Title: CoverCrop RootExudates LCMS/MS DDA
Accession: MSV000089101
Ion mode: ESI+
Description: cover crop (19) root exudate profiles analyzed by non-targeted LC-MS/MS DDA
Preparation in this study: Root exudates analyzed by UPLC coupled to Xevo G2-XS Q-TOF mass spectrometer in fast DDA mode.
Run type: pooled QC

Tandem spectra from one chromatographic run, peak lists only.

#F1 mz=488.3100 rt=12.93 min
95.0866   33; 102.0675   100; 109.1018   57; 139.1194   83; 160.1159   31; 185.1187   59; 195.1060   31; 242.8529   59; 262.1846   39; 289.2896   31
295.0828   30; 301.0634   39; 321.1664   36; 373.9619   80; 411.9920   31; 417.0721   34; 425.2570   50; 447.3863   44; 461.1913   30; 471.6676   43
479.2385   30; 480.1519   53

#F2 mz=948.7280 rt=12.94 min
89.0603   1; 89.0648   3; 117.0888   1; 117.0944   2; 133.0874   5; 177.1164   2; 221.1386   1; 297.3087   1; 341.3415   1; 341.3505   3
385.3720   1; 397.2529   1; 486.2964   1; 486.3130   1; 512.7272   2; 623.5192   1; 679.4109   1; 931.6974   11; 931.7523   1; 932.6929   6
932.7278   1; 948.7243   100

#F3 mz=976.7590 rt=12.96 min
117.1002   2; 175.0379   2; 177.1105   4; 221.1347   3; 221.1532   2; 268.1900   2; 311.1957   2; 315.2836   3; 341.3411   2; 374.2133   6
385.3832   4; 503.3773   2; 775.6249   2; 837.6365   2; 846.6030   3; 909.6406   5; 909.6918   2; 930.9944   2; 931.6848   3; 932.6898   4
959.9208   2; 976.7510   100

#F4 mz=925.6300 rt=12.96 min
117.0933   69; 137.1384   76; 275.1774   39; 371.0884   37; 387.3303   55; 586.3100   47; 615.8224   53; 635.4127   39; 663.3630   55; 674.7529   65
725.1397   57; 781.9390   49; 798.4879   45; 839.4222   41; 844.6510   39; 852.6684   47; 862.0271   41; 883.0220   41; 891.3837   47; 907.8437   39
909.2806   57; 909.5582   100

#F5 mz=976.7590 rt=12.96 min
89.0607   4; 169.9472   3; 227.2415   3; 235.1197   3; 265.1492   2; 301.0729   3; 326.1764   3; 341.3378   3; 393.2217   3; 485.2931   3
605.4998   2; 616.3123   5; 674.9246   2; 675.3432   4; 789.2231   6; 891.9575   5; 909.6624   10; 909.8147   5; 913.0529   3; 932.7014   3
968.3933   3; 976.7489   100

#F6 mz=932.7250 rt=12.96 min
89.0626   1; 133.0850   6; 133.0921   3; 177.1113   3; 361.3081   2; 385.3610   4; 385.3924   3; 473.4102   1; 476.2708   1; 480.0906   1
505.3994   1; 509.3524   2; 577.4868   2; 620.3957   1; 623.5234   1; 627.3840   3; 635.3797   1; 803.6426   2; 865.6123   6; 887.6772   8
915.0078   1; 932.7231   100

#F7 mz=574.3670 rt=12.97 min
109.0982   32; 141.0643   34; 163.1512   87; 223.0937   42; 377.2979   42; 403.3467   58; 403.3594   40; 461.3962   58; 469.4421   39; 475.4324   45
487.4517   67; 487.4698   100; 488.3419   58; 488.8306   35; 498.4684   45; 511.3495   44; 512.4595   40; 514.3042   48; 514.3650   50; 532.4260   45
542.4690   35; 572.1521   45

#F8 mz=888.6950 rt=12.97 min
113.1337   2; 125.0954   4; 175.0952   2; 177.1129   5; 178.1206   4; 238.0913   2; 347.2487   2; 493.2784   2; 496.8607   3; 523.1102   2
543.4714   4; 605.1821   2; 661.5173   2; 824.5949   2; 828.5416   2; 843.6373   5; 843.6649   3; 845.6536   4; 853.5732   4; 883.8387   3
887.1705   3; 888.6982   100

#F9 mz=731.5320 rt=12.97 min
125.0198   23; 186.1644   24; 233.1795   42; 243.1464   24; 281.1472   26; 360.2123   29; 369.2507   40; 393.3613   33; 443.4073   38; 497.4346   27
499.3588   24; 517.4212   28; 603.4078   100; 616.3818   44; 618.5161   31; 632.4414   30; 643.4511   84; 671.5273   41; 678.5844   30; 687.2306   53
687.4023   36; 714.2816   33

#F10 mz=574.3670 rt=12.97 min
111.0089   36; 137.1035   43; 171.0842   33; 177.0262   36; 193.0397   36; 230.1189   33; 276.1707   51; 303.9511   34; 318.2133   76; 374.2686   36
417.3740   42; 463.3471   62; 475.3435   48; 475.4062   80; 485.4350   34; 487.4573   100; 515.4207   75; 515.4454   53; 516.4119   37; 528.3009   41
529.4657   41; 557.3386   49

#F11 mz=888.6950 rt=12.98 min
109.0669   2; 133.0852   2; 177.1113   2; 341.3360   1; 342.3468   1; 385.8786   1; 425.2656   1; 439.2992   1; 531.4354   2; 592.4902   1
599.4293   1; 645.4529   1; 712.5656   1; 744.5643   1; 821.6003   2; 831.6036   2; 838.5139   1; 843.6550   8; 848.5934   1; 853.6409   2
872.5987   3; 888.6973   100

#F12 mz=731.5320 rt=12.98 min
81.0375   7; 163.0732   6; 201.1627   10; 207.9782   11; 351.2074   7; 374.7654   7; 387.3769   9; 407.2946   7; 424.3314   10; 464.8824   8
472.3936   13; 487.3641   11; 552.2932   7; 558.4717   10; 602.4372   11; 665.4224   9; 668.3905   8; 676.3843   9; 685.3539   17; 686.4968   9
714.5349   7; 731.5414   100

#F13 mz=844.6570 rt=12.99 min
111.1214   2; 117.0957   3; 133.0883   7; 177.1122   3; 187.1359   3; 221.1412   3; 252.1695   2; 253.2948   2; 265.1606   2; 341.3430   2
415.3172   2; 432.8268   2; 580.4993   4; 587.4565   2; 649.4929   2; 724.4941   2; 784.6311   2; 799.6174   11; 799.6530   2; 800.6132   2
803.5484   3; 844.6685   100

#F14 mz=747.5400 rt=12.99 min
186.1250   8; 193.0932   8; 240.1270   8; 264.2016   7; 309.1657   7; 353.1418   15; 359.2735   12; 365.0729   9; 431.4216   7; 447.3575   9
489.3257   7; 513.2962   11; 563.3456   7; 570.5559   13; 589.4319   7; 599.4324   18; 675.5002   11; 682.9091   9; 686.5144   7; 703.5667   16
711.4736   7; 747.5447   100

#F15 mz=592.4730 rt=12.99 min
117.0931   40; 151.1472   33; 192.1495   65; 208.2221   89; 253.2498   33; 281.2152   40; 361.1962   38; 379.2890   33; 383.3282   100; 391.3856   33
405.7592   35; 433.3661   37; 445.3740   63; 447.3679   33; 463.3397   51; 477.3473   41; 513.4600   38; 530.4326   35; 545.4124   38; 545.4290   40
549.3693   41; 575.4257   35

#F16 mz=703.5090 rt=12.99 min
101.0573   32; 101.1007   29; 109.0725   33; 181.1220   30; 253.0545   32; 401.3188   86; 404.3290   39; 414.2527   65; 420.2458   28; 503.3773   31
503.4126   34; 503.4478   57; 519.5507   29; 527.4059   30; 539.0101   34; 563.4958   46; 563.5095   100; 567.2949   30; 604.5132   52; 614.5789   30
657.4623   29; 670.9410   33

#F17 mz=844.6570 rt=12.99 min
89.0634   29; 111.0869   40; 115.0862   29; 133.0864   100; 162.1299   31; 175.0946   28; 179.1139   31; 183.2195   34; 219.1271   55; 265.1696   28
353.2174   34; 385.3749   45; 504.3817   45; 589.2195   30; 589.2659   45; 604.4745   49; 605.8970   29; 669.5983   30; 757.6329   31; 799.6058   86
800.6244   57; 827.5685   53

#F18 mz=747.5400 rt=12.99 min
115.0856   100; 175.1361   43; 186.1229   43; 191.1053   74; 229.1311   43; 251.1545   43; 353.1651   61; 355.1255   43; 379.3075   50; 401.3474   46
444.2877   46; 504.4103   85; 577.4462   52; 599.5181   48; 603.5367   48; 631.4494   57; 633.5159   46; 663.5174   65; 684.3647   61; 706.1086   63
707.3569   46; 730.5414   46

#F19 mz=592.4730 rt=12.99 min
59.0627   55; 99.0476   51; 131.0730   44; 135.0819   36; 135.1241   80; 223.1432   100; 273.1037   47; 282.1429   38; 327.3369   55; 334.8036   42
366.2297   44; 375.3281   38; 375.3645   44; 444.2847   100; 463.3513   42; 465.2226   44; 494.3365   55; 529.4310   40; 529.4884   45; 529.5102   76
552.3286   62; 574.5114   73

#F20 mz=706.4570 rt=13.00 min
79.0509   7; 181.1246   7; 187.1549   4; 207.1494   4; 261.0736   5; 350.3103   8; 403.3522   4; 437.9109   5; 515.4596   4; 565.5090   10
586.5090   4; 601.5312   4; 611.4079   5; 618.5535   4; 632.3996   10; 648.4245   5; 649.4886   5; 663.4573   4; 672.0375   11; 673.4264   5
688.6154   6; 706.4615   100

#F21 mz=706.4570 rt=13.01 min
116.0752   3; 117.0884   3; 196.0913   3; 233.1820   3; 255.1195   3; 363.2835   4; 380.2375   3; 474.7276   8; 478.3602   4; 504.1129   3
505.4309   3; 509.3823   5; 531.4938   3; 577.3325   3; 608.5150   3; 632.4991   5; 638.4558   3; 643.5386   3; 646.5767   6; 661.6433   4
699.4340   3; 706.4637   100

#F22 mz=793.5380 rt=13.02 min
86.1031   3; 113.1374   1; 144.1070   2; 194.1224   1; 223.0918   1; 239.1281   2; 262.2178   1; 271.1441   1; 297.1786   1; 301.0986   1
407.2849   1; 423.2363   6; 514.4355   1; 518.2796   1; 535.8799   4; 605.4850   1; 695.6017   1; 715.5955   1; 741.5587   1; 785.0292   2
791.3917   1; 793.5480   100

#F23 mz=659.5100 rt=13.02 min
81.0774   96; 87.0451   43; 125.0970   42; 157.1025   39; 279.1217   43; 293.1533   39; 319.2390   40; 369.0509   46; 407.1805   39; 431.3107   60
445.3631   88; 461.3959   48; 488.4001   62; 492.2984   40; 499.4205   48; 545.4496   44; 571.4837   44; 597.5910   37; 599.4672   33; 600.5236   38
624.4500   45; 641.5277   100

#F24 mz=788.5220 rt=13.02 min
199.8912   15; 226.0744   21; 291.2182   6; 351.2491   6; 519.4266   18; 542.3591   16; 547.4560   7; 552.5382   7; 558.3606   6; 561.4504   6
568.5524   7; 574.5189   6; 590.0496   6; 655.5842   8; 657.5036   6; 662.4713   7; 727.5394   8; 728.4734   6; 731.4512   12; 760.1403   13
770.5032   8; 788.5262   100

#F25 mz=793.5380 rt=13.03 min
239.1192   4; 243.1007   4; 306.8788   5; 369.7109   5; 395.3816   4; 397.2806   6; 490.3944   4; 501.4234   4; 505.3404   4; 527.4094   4
531.3782   3; 533.2891   4; 547.4766   6; 585.5150   6; 625.0844   4; 663.4609   3; 698.4399   4; 736.4979   4; 765.4832   4; 775.5116   5
780.3575   4; 793.5366   100

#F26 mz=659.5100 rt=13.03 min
99.0427   7; 115.0748   8; 127.1147   16; 217.0937   8; 294.2302   7; 319.2818   12; 326.2838   7; 332.2115   7; 401.2835   8; 489.1545   7
491.9533   13; 508.3991   7; 511.3663   16; 516.4130   7; 571.5040   8; 581.5005   7; 599.4902   12; 601.4763   17; 602.4836   7; 618.3762   13
618.3963   10; 659.5034   100

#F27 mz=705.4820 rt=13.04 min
205.1199   4; 209.0955   3; 221.1549   3; 313.1649   5; 433.3767   3; 489.3684   6; 494.1986   4; 511.5509   3; 534.4488   3; 543.4433   4
557.2267   3; 557.4837   3; 560.5375   4; 565.5145   6; 571.4240   3; 572.5018   3; 645.4861   6; 645.5087   3; 662.7060   3; 669.6053   8
680.7311   3; 705.4811   100

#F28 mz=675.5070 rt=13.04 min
175.1326   7; 179.0684   6; 310.2388   13; 317.2429   10; 361.2625   13; 421.3141   17; 441.3457   10; 447.3448   8; 479.4179   6; 489.4544   7
497.2709   7; 517.4486   8; 528.5064   7; 543.4861   8; 559.4825   9; 579.4882   7; 587.4991   6; 589.3776   8; 640.5099   11; 658.6606   7
666.9166   7; 675.5027   100

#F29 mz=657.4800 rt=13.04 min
109.1038   8; 117.0889   15; 133.0812   8; 133.0900   8; 187.0753   11; 221.0878   40; 233.1736   9; 259.1646   8; 279.2648   9; 423.2569   8
433.3801   11; 459.2645   12; 490.2357   14; 493.1631   10; 504.5390   29; 506.9905   8; 529.4321   11; 557.4876   9; 569.4916   10; 576.9667   29
646.4252   10; 657.4868   100

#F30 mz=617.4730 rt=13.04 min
121.0643   5; 176.1364   19; 231.1641   10; 249.1118   8; 249.1464   5; 343.2639   10; 347.1811   5; 350.2011   5; 410.1826   5; 451.3269   9
475.3890   9; 501.4297   5; 515.4847   12; 518.4221   5; 543.4643   6; 555.4925   6; 557.4572   14; 557.4741   5; 558.4551   5; 577.3773   6
605.9996   5; 617.4684   100

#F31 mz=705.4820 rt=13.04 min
124.0852   25; 249.1102   20; 263.1666   29; 272.0370   21; 301.0772   20; 303.0522   37; 310.2751   21; 377.2429   31; 405.2220   100; 417.3356   42
433.3720   26; 445.3752   60; 463.3504   32; 507.3647   20; 534.3506   25; 564.5192   41; 631.4652   29; 643.5753   25; 645.5077   44; 646.0131   30
672.5060   26; 677.9226   30

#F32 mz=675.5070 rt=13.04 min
165.0998   91; 179.0771   73; 197.0752   56; 222.1380   58; 237.1068   58; 279.1630   100; 307.1850   56; 338.3391   62; 429.3509   69; 443.4173   56
464.3369   64; 487.4107   56; 545.4606   56; 562.1610   58; 583.5261   53; 585.2404   69; 585.5072   82; 599.4597   76; 615.4780   93; 615.5013   96
635.0472   67; 657.6082   89

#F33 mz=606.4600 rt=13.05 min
71.0858   12; 108.0877   15; 119.0861   12; 181.1026   15; 207.0931   22; 207.1377   11; 295.1982   11; 309.2881   11; 368.9418   10; 400.4051   13
404.4520   14; 544.5146   12; 547.5274   12; 548.4536   22; 549.3750   20; 553.5014   11; 556.3344   17; 562.2464   11; 573.3691   11; 588.4468   21
589.4752   27; 606.4659   100

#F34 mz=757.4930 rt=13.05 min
113.0647   15; 117.0962   24; 123.0795   10; 143.0769   25; 175.0970   11; 377.1870   12; 382.8918   14; 394.2293   18; 452.3228   21; 487.0606   16
519.2830   15; 533.4509   21; 587.4103   14; 599.5044   18; 605.5289   13; 619.2957   12; 624.2556   22; 659.5054   11; 671.3850   13; 697.5778   16
735.4841   12; 757.4913   100

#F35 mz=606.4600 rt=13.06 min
111.1135   38; 119.0989   58; 177.1207   44; 182.0886   54; 201.1205   44; 235.2084   46; 278.1832   56; 307.2083   42; 347.1957   50; 392.3565   44
403.3246   44; 464.2829   60; 487.3955   100; 489.3943   46; 506.4211   56; 518.4074   96; 519.4268   40; 528.4349   46; 547.4812   46; 551.3250   46
566.3721   65; 590.3875   48

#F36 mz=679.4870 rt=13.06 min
88.0759   73; 117.0870   98; 199.1039   83; 235.1921   56; 354.3347   54; 390.3274   59; 450.3736   78; 507.4416   56; 518.3798   66; 557.4976   51
570.3007   54; 592.5266   51; 599.5193   63; 605.4879   85; 611.5198   80; 616.4831   61; 617.5394   54; 633.8348   59; 635.3755   54; 641.5093   90
643.5512   80; 661.5200   100

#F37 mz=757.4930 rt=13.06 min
151.1146   7; 194.0953   5; 307.1573   16; 341.2022   7; 349.2346   12; 363.2457   6; 377.3536   7; 391.2759   5; 429.2551   6; 432.2722   6
447.3119   9; 468.2714   14; 507.4487   8; 542.4613   9; 639.3586   6; 645.3806   10; 694.2413   15; 695.7212   6; 713.4697   7; 715.4388   5
722.5709   5; 757.4871   100

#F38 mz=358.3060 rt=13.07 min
59.9943   30; 95.0840   32; 96.0423   27; 105.0732   36; 109.1030   26; 116.0503   51; 116.0576   29; 129.0770   48; 133.0688   29; 135.0500   25
189.1157   25; 202.1542   27; 211.9657   36; 234.2203   32; 237.1256   100; 240.2212   25; 317.0782   27

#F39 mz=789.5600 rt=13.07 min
117.0976   91; 141.0863   45; 217.1182   50; 309.2075   38; 391.2393   52; 442.2191   40; 443.3073   48; 459.3886   38; 504.2509   36; 583.3660   38
591.3386   40; 603.5081   69; 619.3828   47; 662.4698   53; 690.5630   40; 706.5555   47; 708.2153   48; 721.5295   62; 727.6387   38; 737.0936   57
741.4876   100; 780.9994   38

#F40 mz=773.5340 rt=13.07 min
115.0861   11; 179.0711   4; 203.1465   8; 268.0828   4; 293.1349   6; 432.2058   5; 471.3006   4; 515.4155   5; 517.3275   4; 517.3942   6
518.3005   4; 566.9517   4; 595.9433   4; 605.3038   4; 633.2524   4; 644.5023   4; 650.5203   4; 655.4252   6; 727.5890   7; 732.4619   5
756.6439   7; 773.5450   100

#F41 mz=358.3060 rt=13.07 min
114.0883   67; 114.0955   37; 116.0549   88; 147.0305   100; 154.0277   70; 202.1741   37; 203.0915   32; 217.0427   32; 224.1250   39; 273.9813   37
277.2177   35; 289.1167   35; 313.0201   32; 341.0963   33

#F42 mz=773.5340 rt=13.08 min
195.0047   52; 207.0394   38; 275.0991   48; 291.1915   54; 335.1806   54; 390.3409   52; 394.2875   69; 445.3761   75; 477.2386   38; 477.4133   40
485.3604   48; 489.4052   42; 514.2723   58; 517.4293   100; 519.5764   60; 535.3637   60; 553.7740   62; 561.8585   38; 604.4277   56; 644.5127   38
659.4236   60; 757.5676   44

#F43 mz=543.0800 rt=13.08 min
121.0654   35; 121.0996   30; 138.9256   30; 149.0282   35; 158.1127   36; 172.1167   39; 205.1250   100; 223.1717   36; 225.2315   29; 320.2687   31
345.2653   55; 349.2228   35; 369.1331   28; 389.9078   43; 459.3000   40; 497.4013   69; 503.3477   31; 525.4423   63

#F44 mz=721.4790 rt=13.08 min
100.1143   1; 211.0950   1; 225.1027   5; 237.1437   1; 360.2222   1; 417.3382   2; 422.1852   1; 465.3791   3; 519.3814   4; 525.1182   2
531.0046   1; 555.2212   4; 582.4379   1; 605.1791   1; 617.5638   2; 661.5463   1; 663.4265   1; 663.5002   1; 664.4554   1; 687.6056   1
704.6469   1; 721.4880   100

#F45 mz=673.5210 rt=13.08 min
95.0840   28; 123.0773   28; 207.1051   29; 221.1153   32; 225.0825   62; 235.1377   30; 264.1872   66; 365.2841   100; 395.2780   37; 404.3452   66
416.0096   28; 418.3636   29; 432.3655   41; 447.3614   29; 534.4555   34; 560.8889   39; 585.5270   30; 589.3486   32; 603.4821   32; 613.4788   53
621.6231   64; 656.4944   62

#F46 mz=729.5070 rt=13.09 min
111.0807   3; 136.0847   2; 175.1184   2; 233.1819   3; 272.2599   4; 294.1743   5; 411.2276   4; 429.2493   4; 489.4666   3; 550.5359   4
559.2333   2; 589.5080   5; 611.4999   4; 642.5319   3; 651.8389   4; 670.4592   6; 684.4406   3; 694.5267   3; 695.5073   4; 700.4683   4
711.6675   3; 729.5175   100

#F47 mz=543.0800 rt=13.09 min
69.0724   100; 107.0851   25; 109.1037   34; 117.0743   50; 149.0587   31; 179.0632   28; 194.0928   41; 242.8235   37; 311.0895   25; 359.2113   24
381.1314   41; 410.3364   28; 422.2645   28; 423.2091   25; 423.3537   25; 484.0862   28; 500.1552   24; 524.4085   25; 525.4354   64; 526.4282   76

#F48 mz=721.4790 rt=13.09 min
143.1086   1; 194.0910   1; 225.1521   2; 271.1467   1; 323.1390   1; 339.1079   2; 360.2415   1; 422.3243   1; 436.3409   1; 450.2166   1
458.3408   2; 486.4485   2; 494.4754   1; 547.4841   1; 552.4084   2; 569.4208   2; 587.4171   1; 631.5686   2; 655.4980   1; 702.1121   1
710.4146   2; 721.4878   100

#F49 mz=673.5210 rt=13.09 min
94.9028   42; 121.1059   100; 153.0645   75; 164.9422   40; 170.1245   42; 181.1621   47; 234.2271   62; 281.0528   57; 336.1280   42; 389.2466   67
431.2099   90; 503.3466   42; 517.4236   47; 531.4256   50; 559.4935   57; 560.3547   50; 574.4610   42; 586.5580   57; 588.2078   78; 589.4327   63
614.4083   68; 636.8685   42

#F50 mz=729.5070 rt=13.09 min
99.0889   2; 139.1492   3; 171.0972   2; 250.1819   2; 265.1530   5; 318.2546   2; 335.7274   4; 401.2471   3; 429.2553   4; 429.3295   3
455.4989   3; 458.3605   3; 473.9964   3; 474.7316   2; 512.4144   3; 515.4122   3; 537.3339   2; 541.4807   2; 627.5225   2; 688.4288   4
721.9655   3; 729.5065   100

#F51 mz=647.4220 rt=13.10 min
179.0871   3; 279.1273   4; 291.2633   3; 374.0474   4; 390.2534   3; 400.9610   3; 420.3831   4; 440.2472   3; 447.3834   3; 461.2839   3
503.4446   3; 534.4799   3; 547.4819   8; 566.9631   3; 585.5390   6; 587.4771   3; 587.5015   9; 587.5392   3; 588.5207   4; 590.4516   3
613.5482   3; 647.4291   100

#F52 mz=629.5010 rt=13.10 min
137.0965   3; 159.1130   2; 160.0229   3; 167.1129   2; 192.1184   3; 203.2320   3; 265.0552   3; 291.2409   2; 355.2090   3; 375.2220   2
375.3238   4; 429.2867   3; 430.0878   3; 445.3668   3; 487.5573   3; 497.4742   2; 529.4191   2; 569.4446   2; 569.5373   3; 570.4532   5
570.4711   5; 629.5086   100

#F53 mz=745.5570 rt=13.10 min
97.1020   65; 177.1067   45; 181.1268   59; 192.1114   51; 260.2270   45; 279.1884   53; 281.0942   100; 361.3012   45; 391.2156   63; 393.2054   69
405.2125   61; 445.3677   51; 503.4092   43; 517.4348   75; 547.4458   45; 552.5182   47; 572.4252   88; 619.4590   49; 642.5584   53; 681.4615   61
685.5831   98; 692.5019   75

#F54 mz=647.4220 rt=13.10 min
87.0530   46; 153.0215   63; 161.1395   53; 165.1360   49; 175.1312   44; 176.0281   44; 179.1662   49; 268.0992   60; 335.3060   68; 416.3736   100
490.4265   70; 530.5392   53; 546.4694   53; 574.5107   47; 585.5238   44; 587.4632   61; 587.5354   60; 588.4689   58; 589.4843   74; 611.5220   91
611.8163   44; 621.7542   93

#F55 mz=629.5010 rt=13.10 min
89.0642   17; 91.0927   11; 126.0993   11; 157.1239   12; 228.1120   12; 262.1780   12; 416.2698   19; 431.2837   14; 457.3911   11; 513.4504   15
541.4758   16; 541.5043   11; 569.4284   11; 569.4527   12; 582.4504   13; 583.4938   12; 585.4404   11; 589.9596   14; 594.4323   14; 602.5431   13
623.6093   11; 629.5005   100

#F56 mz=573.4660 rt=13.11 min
107.0872   27; 111.1264   67; 178.1035   36; 195.1452   55; 327.2431   29; 333.1602   27; 347.2681   30; 391.3303   34; 415.3065   32; 415.3675   29
445.4055   27; 446.4037   26; 459.3852   26; 476.3552   27; 485.4452   46; 514.4307   100; 517.2491   33; 529.4539   44; 531.2299   31; 533.3273   46
547.2667   27; 555.4376   25

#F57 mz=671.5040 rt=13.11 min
109.1078   100; 177.0875   26; 222.1046   45; 222.2236   23; 252.1893   44; 263.2348   23; 312.2994   36; 342.0272   26; 360.2629   28; 387.2746   26
456.3847   35; 474.2364   26; 521.3173   50; 530.4231   26; 557.0239   65; 584.5411   26; 615.1941   27; 627.4352   31; 627.4526   27; 649.7347   36
654.4136   32; 654.5048   26

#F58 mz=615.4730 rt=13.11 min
123.0827   27; 125.1338   25; 135.1158   22; 137.1245   23; 139.0886   24; 171.1416   22; 192.1118   25; 206.9082   23; 277.1281   24; 346.2794   23
406.3412   23; 408.2822   31; 458.4529   74; 459.4298   22; 473.3307   29; 516.4587   39; 551.6144   36; 555.4074   28; 557.4511   51; 559.3854   23
597.5579   100; 599.5125   62

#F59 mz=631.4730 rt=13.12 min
123.1152   49; 197.1683   37; 205.1257   100; 263.0457   39; 307.2186   37; 317.1836   54; 415.3489   42; 461.3948   44; 473.3835   39; 498.5015   61
500.3504   39; 501.3600   42; 517.4164   80; 525.3375   39; 546.4516   97; 553.4706   39; 572.4407   44; 573.4901   56; 586.5373   46; 587.4655   44
590.3513   88; 596.5491   41

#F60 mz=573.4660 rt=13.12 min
137.0960   46; 171.0973   46; 236.1740   48; 237.1456   39; 279.0649   65; 303.0807   46; 345.2633   100; 351.2593   41; 417.3639   54; 423.9131   39
472.4245   54; 473.4025   44; 475.4906   56; 488.4262   52; 492.2707   43; 513.4261   80; 513.7109   46; 514.4410   63; 515.3965   39; 519.4735   46
529.4111   48; 532.2082   44

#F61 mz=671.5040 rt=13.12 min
101.0640   28; 175.1466   14; 224.1504   16; 281.1537   100; 311.2892   16; 334.3162   20; 349.2431   20; 355.0761   19; 387.2062   14; 444.3532   15
446.3776   20; 499.3318   18; 503.3127   14; 514.4781   21; 529.3624   18; 569.4725   18; 572.4816   17; 583.3970   15; 611.4285   18; 627.5256   21
655.4996   37; 671.5059   95

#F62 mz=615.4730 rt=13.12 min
109.1128   53; 135.1104   53; 263.0877   43; 263.1606   43; 267.2660   51; 269.2079   78; 275.1199   49; 279.0894   51; 327.0456   65; 356.0005   45
375.3663   59; 429.3688   43; 518.2144   76; 527.6336   45; 553.3708   88; 555.4505   49; 558.4214   78; 571.3995   61; 572.1921   100; 572.3487   47
575.4240   73; 577.8832   71

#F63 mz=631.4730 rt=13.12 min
121.0665   11; 121.1071   13; 192.0767   20; 193.0893   12; 233.1497   14; 243.0750   12; 246.1779   16; 286.9251   15; 459.4286   12; 509.8144   34
531.4531   14; 543.4122   11; 543.4756   10; 571.3257   11; 571.4360   24; 571.4604   20; 573.4481   11; 573.4908   11; 574.5090   10; 613.5062   11
613.5729   13; 631.4768   100
